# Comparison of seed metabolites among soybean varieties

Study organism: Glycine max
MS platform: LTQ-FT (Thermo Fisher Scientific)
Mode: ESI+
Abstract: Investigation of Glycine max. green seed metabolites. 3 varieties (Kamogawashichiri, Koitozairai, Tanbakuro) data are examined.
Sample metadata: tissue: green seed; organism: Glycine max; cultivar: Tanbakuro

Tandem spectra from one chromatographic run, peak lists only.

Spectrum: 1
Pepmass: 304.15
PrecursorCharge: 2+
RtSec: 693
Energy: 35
ProductMz	rel_int [%]
90.14	2
157.14	3
175.12	100
176.24	7
215.09	7
286.15	6
//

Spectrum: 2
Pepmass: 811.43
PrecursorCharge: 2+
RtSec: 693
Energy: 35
ProductMz	rel_int [%]
666.06	16
680.13	49
681.03	11
722.66	17
723.50	3
727.63	7
728.55	4
736.68	100
737.60	18
787.87	6
788.62	13
792.90	4
793.59	10
994.50	5
995.55	3
1065.65	8
1066.65	4
1164.61	21
1165.56	13
1166.70	4
1221.60	6
1222.65	5
//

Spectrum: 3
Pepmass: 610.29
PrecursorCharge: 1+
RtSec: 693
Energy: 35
ProductMz	rel_int [%]
174.21	3
195.15	15
196.26	3
224.21	3
236.14	8
365.29	13
366.31	5
368.15	12
395.30	4
396.51	11
397.31	100
398.31	22
399.28	4
434.36	3
436.12	15
448.30	96
449.30	22
450.37	3
560.43	3
577.29	25
578.39	7
592.28	4
//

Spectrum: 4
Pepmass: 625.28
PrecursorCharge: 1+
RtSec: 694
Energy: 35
ProductMz	rel_int [%]
195.17	5
304.35	3
381.31	9
395.51	16
396.38	6
411.39	5
412.49	3
413.27	44
414.26	13
593.38	16
607.31	100
608.42	35
609.45	3
//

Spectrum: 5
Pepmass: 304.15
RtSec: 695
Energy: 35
ProductMz	rel_int [%]
90.14	2
157.21	3
175.14	100
176.21	7
215.15	8
286.21	6
//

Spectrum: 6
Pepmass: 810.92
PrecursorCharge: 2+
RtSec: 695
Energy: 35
ProductMz	rel_int [%]
308.35	4
666.16	14
667.05	4
680.14	62
681.07	9
722.62	18
723.62	4
728.51	4
736.67	100
737.63	22
788.14	18
789.16	6
793.51	7
994.58	4
1065.60	10
1066.63	5
1164.58	22
1165.62	10
1166.62	4
1221.53	10
1222.63	5
1223.63	4
//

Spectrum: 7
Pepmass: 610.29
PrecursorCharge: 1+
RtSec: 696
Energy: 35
ProductMz	rel_int [%]
174.22	3
195.21	15
224.22	2
236.21	9
336.22	3
348.27	3
365.24	17
366.44	5
368.37	10
395.36	3
396.49	10
397.32	96
398.30	24
399.38	3
436.16	14
448.30	100
449.28	27
450.30	6
577.34	25
578.31	8
591.33	4
592.21	3
//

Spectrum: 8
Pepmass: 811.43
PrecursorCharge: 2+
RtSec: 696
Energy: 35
ProductMz	rel_int [%]
439.11	3
666.08	17
666.93	5
679.82	30
680.61	30
681.55	3
722.61	12
727.71	6
736.62	100
737.55	23
788.23	17
793.16	7
794.04	5
994.55	5
995.50	3
1065.52	8
1066.62	6
1164.58	17
1165.58	13
1166.68	4
1221.71	9
1222.77	6
//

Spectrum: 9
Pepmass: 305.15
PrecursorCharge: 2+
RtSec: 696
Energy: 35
ProductMz	rel_int [%]
157.08	4
175.14	100
176.18	8
215.21	7
286.15	6
//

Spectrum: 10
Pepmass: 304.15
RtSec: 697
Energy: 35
ProductMz	rel_int [%]
157.15	4
175.11	100
176.25	7
215.12	8
286.14	5
//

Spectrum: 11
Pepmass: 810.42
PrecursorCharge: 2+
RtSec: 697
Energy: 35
ProductMz	rel_int [%]
666.18	28
680.11	100
681.04	23
722.38	14
723.09	23
727.56	9
728.40	5
736.39	79
737.06	86
738.05	8
787.90	15
788.66	18
793.07	10
794.00	10
994.48	10
1065.43	14
1066.61	9
1164.64	33
1165.61	20
1166.61	9
1221.64	15
1222.64	12
//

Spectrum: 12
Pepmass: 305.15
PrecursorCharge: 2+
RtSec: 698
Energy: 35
ProductMz	rel_int [%]
157.15	4
175.12	100
176.23	9
215.18	7
286.18	6
//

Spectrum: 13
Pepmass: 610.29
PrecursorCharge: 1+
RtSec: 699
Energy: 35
ProductMz	rel_int [%]
192.18	2
195.04	16
236.27	6
336.64	3
365.20	12
366.27	3
368.35	10
395.40	3
396.49	8
397.32	96
398.33	22
399.35	3
434.28	4
436.29	13
437.31	3
448.29	100
449.28	21
450.42	4
577.35	22
578.27	7
579.28	3
592.37	4
//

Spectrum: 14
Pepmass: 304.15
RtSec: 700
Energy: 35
ProductMz	rel_int [%]
157.20	4
175.08	100
176.15	6
215.16	7
286.19	6
//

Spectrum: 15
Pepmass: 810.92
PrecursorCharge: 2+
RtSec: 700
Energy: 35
ProductMz	rel_int [%]
308.24	2
666.10	13
667.01	4
680.10	61
681.08	11
722.71	14
723.61	4
728.16	4
736.64	100
737.56	20
788.06	16
793.24	7
794.14	3
994.54	6
1065.56	8
1066.57	6
1067.48	3
1164.62	20
1165.66	13
1166.62	4
1221.62	8
1222.64	6
//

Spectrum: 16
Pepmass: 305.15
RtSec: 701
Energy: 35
ProductMz	rel_int [%]
90.03	2
157.12	3
175.17	100
176.15	9
215.20	7
286.25	6
//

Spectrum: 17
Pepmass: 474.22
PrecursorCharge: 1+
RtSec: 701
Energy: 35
ProductMz	rel_int [%]
145.34	21
163.11	21
231.24	17
244.12	21
245.35	18
258.20	13
276.26	13
289.12	15
293.50	26
294.17	99
311.35	28
312.04	92
324.93	79
325.76	16
328.57	12
341.40	18
342.48	32
344.27	19
359.01	100
407.51	20
456.34	18
457.41	16
//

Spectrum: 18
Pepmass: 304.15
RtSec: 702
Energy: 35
ProductMz	rel_int [%]
157.21	4
175.15	100
176.20	7
215.12	7
286.25	5
//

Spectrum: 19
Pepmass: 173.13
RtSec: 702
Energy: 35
ProductMz	rel_int [%]
59.19	7
86.18	12
89.07	10
95.28	10
110.95	12
114.13	22
126.20	12
127.20	14
128.18	59
131.06	17
132.06	15
139.12	14
143.13	16
145.07	24
146.15	23
150.15	17
154.09	22
155.14	100
156.20	37
157.04	11
161.53	13
165.05	7
//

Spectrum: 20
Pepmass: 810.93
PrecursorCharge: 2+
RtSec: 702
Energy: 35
ProductMz	rel_int [%]
308.28	6
666.20	30
679.87	70
680.54	61
681.50	6
722.57	25
723.48	7
727.75	9
736.36	100
737.08	97
738.05	9
788.21	29
789.17	7
793.89	8
994.53	8
1065.56	20
1066.55	8
1164.60	36
1165.59	24
1166.66	8
1221.53	18
1222.60	13
//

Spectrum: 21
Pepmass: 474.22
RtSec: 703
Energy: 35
ProductMz	rel_int [%]
145.14	8
162.85	13
231.15	21
244.18	19
245.12	5
258.37	5
289.13	9
290.26	5
293.40	17
294.27	41
302.75	8
307.29	5
311.82	41
324.37	9
325.10	24
342.19	6
343.36	7
359.25	100
360.28	16
449.20	6
455.97	8
457.34	14
//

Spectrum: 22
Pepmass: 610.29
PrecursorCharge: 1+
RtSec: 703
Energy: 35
ProductMz	rel_int [%]
192.16	2
195.13	13
224.10	3
236.19	7
365.30	12
366.33	4
367.81	3
368.41	8
395.34	4
397.23	100
398.33	25
399.36	3
413.34	3
434.29	3
436.17	13
448.25	79
449.30	21
450.34	3
577.32	21
578.31	7
591.25	4
592.30	3
//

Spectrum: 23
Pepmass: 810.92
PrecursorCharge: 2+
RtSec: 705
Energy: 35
ProductMz	rel_int [%]
538.18	3
666.16	19
666.84	4
680.09	55
681.00	12
681.67	4
722.38	5
723.10	9
728.44	4
736.66	100
737.53	16
788.12	12
788.99	6
793.52	5
994.54	5
1065.56	6
1066.53	8
1067.53	3
1164.63	16
1165.56	13
1221.65	9
1222.73	8
//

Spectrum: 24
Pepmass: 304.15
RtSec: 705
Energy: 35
ProductMz	rel_int [%]
90.11	2
157.19	3
175.13	100
176.24	7
215.14	8
286.21	6
//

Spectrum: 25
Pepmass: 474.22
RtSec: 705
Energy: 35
ProductMz	rel_int [%]
145.25	5
162.90	2
213.20	2
227.09	6
231.18	16
244.18	19
258.70	3
289.00	16
291.30	3
294.11	18
295.15	3
311.27	3
311.96	19
312.96	2
325.01	13
341.75	5
342.56	14
359.16	100
360.18	19
439.35	6
456.07	5
458.38	3
//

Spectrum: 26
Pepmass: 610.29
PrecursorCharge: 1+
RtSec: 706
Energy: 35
ProductMz	rel_int [%]
174.24	2
195.10	14
196.12	3
224.12	3
236.23	7
365.25	12
366.30	4
368.26	9
369.31	2
395.40	5
397.26	100
398.26	21
399.36	4
434.29	3
436.20	14
448.30	90
449.29	23
450.33	2
577.31	21
578.33	7
592.21	3
593.47	5
//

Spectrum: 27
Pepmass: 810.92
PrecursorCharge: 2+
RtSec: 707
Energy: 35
ProductMz	rel_int [%]
308.33	3
666.09	18
680.12	63
680.93	8
681.59	3
722.44	10
723.16	11
727.71	5
736.62	100
737.58	19
788.14	15
788.97	3
792.93	7
793.65	7
994.47	3
1065.52	9
1066.63	5
1164.61	18
1165.62	10
1166.69	4
1221.68	10
1222.67	6
//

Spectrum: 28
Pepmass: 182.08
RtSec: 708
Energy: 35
ProductMz	rel_int [%]
136.08	28
165.05	100
166.07	9
//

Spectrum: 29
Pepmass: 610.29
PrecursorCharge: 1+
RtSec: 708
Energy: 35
ProductMz	rel_int [%]
195.12	17
224.31	3
236.28	8
336.36	3
365.27	13
366.37	5
368.18	14
369.30	2
395.25	4
396.34	6
397.26	96
398.32	24
399.40	5
434.28	3
436.26	14
448.26	100
449.25	22
450.33	4
577.28	20
578.32	8
592.28	2
593.40	3
//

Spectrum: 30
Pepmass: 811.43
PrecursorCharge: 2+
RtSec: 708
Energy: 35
ProductMz	rel_int [%]
666.10	24
667.14	5
680.10	82
681.07	24
722.66	23
723.59	8
727.71	10
736.36	89
737.07	100
737.99	6
788.12	24
793.26	16
793.97	5
994.49	9
1065.50	12
1066.55	10
1164.57	28
1165.59	22
1166.68	9
1221.55	13
1222.62	7
1223.63	5
//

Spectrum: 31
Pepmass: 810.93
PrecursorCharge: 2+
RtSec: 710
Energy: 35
ProductMz	rel_int [%]
308.28	3
538.35	3
666.12	17
667.35	4
680.10	51
681.02	14
722.41	10
723.13	10
727.82	5
736.63	100
737.67	16
787.91	8
788.62	7
793.73	6
994.53	5
1065.55	9
1066.53	6
1164.60	16
1165.66	9
1166.61	4
1221.60	7
1222.69	5
//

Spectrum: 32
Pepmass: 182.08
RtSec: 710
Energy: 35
ProductMz	rel_int [%]
136.06	26
137.08	2
165.03	100
166.04	9
//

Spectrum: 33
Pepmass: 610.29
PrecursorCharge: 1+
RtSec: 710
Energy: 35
ProductMz	rel_int [%]
174.21	3
195.17	13
224.24	2
236.31	6
348.30	3
365.25	11
366.32	4
368.36	7
369.38	2
395.30	3
397.28	100
398.30	17
399.36	5
434.31	2
436.21	12
437.21	4
448.30	79
449.29	24
450.34	3
577.29	23
578.36	7
592.45	3
//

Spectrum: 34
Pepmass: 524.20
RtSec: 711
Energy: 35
ProductMz	rel_int [%]
165.08	15
182.10	100
183.25	9
344.17	2
391.07	4
392.01	11
//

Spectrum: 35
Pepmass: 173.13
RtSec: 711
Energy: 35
ProductMz	rel_int [%]
59.11	7
62.18	6
89.94	7
95.13	17
114.06	10
115.06	5
125.64	11
127.50	13
128.20	32
129.09	9
130.03	13
131.47	17
132.16	24
138.21	7
139.20	11
143.13	15
145.26	10
146.21	12
154.04	21
155.09	100
156.11	40
164.25	7
//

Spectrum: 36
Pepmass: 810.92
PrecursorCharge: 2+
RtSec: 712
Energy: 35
ProductMz	rel_int [%]
421.33	3
665.79	9
666.67	11
680.09	56
681.06	16
722.63	16
727.79	6
736.61	100
737.46	18
787.88	9
788.52	11
793.19	7
794.11	4
994.48	4
1065.61	10
1066.57	5
1164.60	17
1165.55	12
1166.58	3
1221.65	10
1222.65	5
1223.69	3
//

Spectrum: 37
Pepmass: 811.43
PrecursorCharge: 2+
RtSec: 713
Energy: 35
ProductMz	rel_int [%]
665.89	10
666.69	12
680.12	58
681.06	13
722.69	13
728.19	7
736.62	100
737.53	24
788.16	16
789.14	7
793.21	7
794.17	4
994.59	5
1065.59	11
1066.63	7
1164.57	19
1165.57	12
1166.49	3
1181.64	2
1221.62	6
1222.61	6
1223.65	3
//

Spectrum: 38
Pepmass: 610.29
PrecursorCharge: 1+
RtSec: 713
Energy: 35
ProductMz	rel_int [%]
195.21	16
224.29	3
236.19	7
348.16	2
365.26	11
366.38	3
368.22	9
369.28	2
395.37	3
397.16	100
398.26	24
399.34	3
413.20	2
434.28	2
436.17	13
437.29	4
448.30	92
449.31	24
450.25	4
577.35	20
578.41	7
591.24	2
//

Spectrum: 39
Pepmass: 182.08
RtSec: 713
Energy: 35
ProductMz	rel_int [%]
136.11	25
154.16	7
165.07	100
166.13	9
//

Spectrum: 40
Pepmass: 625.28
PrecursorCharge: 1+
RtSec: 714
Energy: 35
ProductMz	rel_int [%]
195.17	3
231.18	4
336.16	2
353.23	3
354.21	3
363.40	2
381.26	11
382.26	3
395.30	19
411.39	7
412.53	5
413.33	51
414.32	11
448.31	3
575.51	3
593.34	16
594.33	8
606.20	3
607.37	100
608.38	35
609.52	5
//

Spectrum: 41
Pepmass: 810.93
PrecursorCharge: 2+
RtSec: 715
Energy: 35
ProductMz	rel_int [%]
666.08	16
667.12	3
679.81	30
680.61	33
681.53	4
722.67	13
723.71	3
728.15	3
736.61	100
737.65	26
787.87	9
788.59	10
793.17	10
794.14	4
994.61	7
1065.59	8
1066.56	4
1164.55	16
1165.58	11
1166.67	4
1221.66	9
1222.64	5
//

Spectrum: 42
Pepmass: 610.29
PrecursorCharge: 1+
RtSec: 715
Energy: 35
ProductMz	rel_int [%]
174.21	3
195.07	18
224.22	3
236.31	9
336.36	2
365.29	13
366.29	5
368.25	10
395.30	4
396.41	9
397.28	98
398.30	27
399.44	2
434.28	4
436.20	12
448.26	100
449.32	20
450.28	4
577.38	22
578.43	10
579.39	2
592.43	2
//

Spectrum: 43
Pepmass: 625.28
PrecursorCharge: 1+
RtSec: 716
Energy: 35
ProductMz	rel_int [%]
195.16	2
290.32	2
293.27	3
336.22	2
379.35	4
381.29	7
382.42	3
395.28	19
396.24	8
411.29	6
413.30	57
414.47	8
448.17	5
450.30	5
494.03	2
575.45	2
591.16	4
593.32	9
594.49	4
607.34	100
608.27	38
//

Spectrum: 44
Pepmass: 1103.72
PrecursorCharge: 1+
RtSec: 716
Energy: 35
ProductMz	rel_int [%]
339.22	7
485.46	9
486.43	10
536.20	4
607.31	11
608.35	6
647.37	17
648.45	10
665.31	100
666.27	30
667.34	5
745.52	5
834.42	7
859.51	3
892.31	10
893.35	5
1043.49	38
1044.62	21
1045.61	4
1083.55	24
1084.73	14
1085.91	5
//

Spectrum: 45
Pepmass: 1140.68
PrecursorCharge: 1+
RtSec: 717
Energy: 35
ProductMz	rel_int [%]
1010.57	4
1011.77	3
1053.74	4
1081.60	100
1082.65	79
1083.75	25
1084.81	6
1111.89	4
1121.68	48
1122.69	35
1123.54	12
1124.63	4
//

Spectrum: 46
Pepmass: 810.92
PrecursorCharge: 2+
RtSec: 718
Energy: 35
ProductMz	rel_int [%]
308.29	4
666.18	23
667.12	8
680.09	97
681.16	22
722.42	19
723.15	11
727.73	9
736.46	100
737.14	84
738.07	7
788.22	23
793.55	13
994.55	9
995.46	3
1065.52	12
1066.61	7
1164.58	29
1165.58	15
1166.67	7
1221.58	17
1222.66	7
//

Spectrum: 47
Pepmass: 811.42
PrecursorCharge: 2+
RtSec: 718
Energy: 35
ProductMz	rel_int [%]
666.10	13
667.01	4
680.10	56
680.99	11
722.70	14
723.65	5
727.74	6
736.64	100
737.59	18
788.17	17
789.06	5
792.95	4
793.84	5
994.50	5
1065.54	9
1066.56	5
1164.60	17
1165.60	11
1166.69	3
1221.64	9
1222.62	6
1223.66	3
//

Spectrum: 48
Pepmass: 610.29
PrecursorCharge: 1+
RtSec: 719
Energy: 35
ProductMz	rel_int [%]
174.21	3
195.15	15
224.22	3
236.17	10
336.00	2
348.28	3
365.19	10
366.22	6
368.14	13
395.38	3
397.20	100
398.32	27
434.23	3
435.59	3
436.33	10
448.22	90
449.28	23
450.26	3
577.32	20
578.28	6
592.33	3
593.35	2
//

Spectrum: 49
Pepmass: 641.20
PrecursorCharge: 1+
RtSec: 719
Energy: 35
ProductMz	rel_int [%]
383.12	100
384.18	16
423.22	5
494.23	5
512.22	69
513.32	12
623.35	17
624.29	5
//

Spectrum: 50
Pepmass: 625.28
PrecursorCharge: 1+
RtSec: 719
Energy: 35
ProductMz	rel_int [%]
195.16	4
292.37	2
339.36	2
363.21	4
381.24	6
395.28	19
396.22	3
411.33	8
413.29	64
414.39	8
436.34	3
448.33	2
451.41	2
593.34	9
594.36	3
595.25	3
607.35	100
608.40	35
609.48	3
//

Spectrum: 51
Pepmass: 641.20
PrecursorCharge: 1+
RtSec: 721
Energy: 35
ProductMz	rel_int [%]
383.18	100
384.25	12
423.14	3
494.29	4
512.16	65
513.19	10
623.25	15
624.29	4
//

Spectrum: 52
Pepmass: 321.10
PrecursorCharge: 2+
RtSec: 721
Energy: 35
ProductMz	rel_int [%]
130.05	89
131.13	6
193.16	11
225.06	3
238.71	6
247.80	8
256.76	100
257.67	12
276.80	3
280.74	7
289.85	25
303.32	3
312.55	43
313.21	11
383.16	87
384.20	14
385.31	8
423.27	6
512.19	53
513.28	13
514.15	4
552.19	9
//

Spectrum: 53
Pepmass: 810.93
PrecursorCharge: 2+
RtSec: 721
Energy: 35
ProductMz	rel_int [%]
308.32	3
666.13	16
667.00	3
680.12	67
681.08	11
722.64	18
723.54	3
727.68	5
728.62	4
736.65	100
737.61	20
788.09	16
793.28	8
794.02	3
994.59	4
1065.52	12
1066.60	6
1164.63	21
1165.57	11
1166.61	5
1221.70	11
1222.74	7
//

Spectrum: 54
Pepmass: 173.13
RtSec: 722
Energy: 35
ProductMz	rel_int [%]
59.10	5
70.97	3
89.29	3
90.23	5
97.04	3
113.16	5
114.19	15
123.97	3
127.37	8
128.08	27
130.08	8
132.04	19
137.21	3
141.12	3
145.19	7
150.90	8
151.65	3
154.19	28
155.17	100
156.13	21
157.22	4
162.54	4
//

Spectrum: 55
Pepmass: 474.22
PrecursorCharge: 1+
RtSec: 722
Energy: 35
ProductMz	rel_int [%]
145.20	14
162.97	12
213.18	11
230.86	10
241.34	8
259.00	7
276.87	7
287.97	7
288.96	24
294.04	100
311.89	92
324.83	62
326.02	7
342.87	14
345.52	9
349.17	8
359.25	13
436.37	7
438.44	15
456.01	13
457.30	37
466.67	8
//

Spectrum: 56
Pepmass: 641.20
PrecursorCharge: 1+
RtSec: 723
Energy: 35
ProductMz	rel_int [%]
383.15	100
384.22	16
423.20	3
494.27	6
512.19	75
513.30	10
552.19	2
623.21	15
624.25	3
//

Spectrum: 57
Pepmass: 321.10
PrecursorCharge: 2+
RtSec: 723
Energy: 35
ProductMz	rel_int [%]
130.05	69
131.13	4
191.15	3
193.18	3
238.70	5
247.79	9
256.77	100
257.74	6
276.84	4
281.45	4
289.73	28
290.79	3
303.45	4
312.65	46
383.18	76
384.18	15
385.30	9
423.16	8
512.23	51
513.24	10
514.24	4
552.21	13
//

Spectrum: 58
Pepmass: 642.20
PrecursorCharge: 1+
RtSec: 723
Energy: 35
ProductMz	rel_int [%]
383.22	100
384.22	17
385.29	11
423.12	3
494.18	7
512.22	84
513.22	17
514.24	7
623.29	18
624.34	4
//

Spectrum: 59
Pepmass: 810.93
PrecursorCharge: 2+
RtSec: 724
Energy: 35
ProductMz	rel_int [%]
665.87	11
666.60	10
679.85	34
680.62	33
681.56	4
722.63	15
723.59	4
728.09	5
736.67	100
737.56	20
787.92	13
788.73	7
793.30	7
794.00	3
994.53	4
1065.52	9
1066.49	4
1164.63	22
1165.62	11
1166.74	5
1221.63	8
1222.62	5
//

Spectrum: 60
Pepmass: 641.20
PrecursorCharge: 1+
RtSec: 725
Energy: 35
ProductMz	rel_int [%]
383.21	100
384.30	16
423.21	4
494.28	5
512.13	65
513.20	12
623.19	16
624.24	4
//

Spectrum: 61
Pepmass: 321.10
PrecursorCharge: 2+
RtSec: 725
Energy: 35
ProductMz	rel_int [%]
130.03	82
131.14	5
231.17	4
238.80	4
247.79	9
256.78	100
257.67	9
280.69	6
289.62	17
290.35	8
304.32	4
312.53	50
313.23	9
383.13	82
384.24	12
385.21	7
423.24	10
512.14	56
513.24	8
514.23	4
552.22	11
553.19	3
//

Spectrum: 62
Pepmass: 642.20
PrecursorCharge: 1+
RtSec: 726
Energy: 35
ProductMz	rel_int [%]
383.19	100
384.24	17
385.22	10
423.25	3
494.19	4
512.21	87
513.22	18
514.16	7
552.12	3
623.23	15
624.27	4
625.35	3
//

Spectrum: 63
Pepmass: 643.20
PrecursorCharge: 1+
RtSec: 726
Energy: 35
ProductMz	rel_int [%]
383.18	100
384.17	45
385.15	33
386.15	4
423.18	2
494.17	4
495.24	4
512.20	90
513.21	52
514.23	23
515.29	3
552.25	2
623.19	11
624.21	14
625.36	9
626.38	2
//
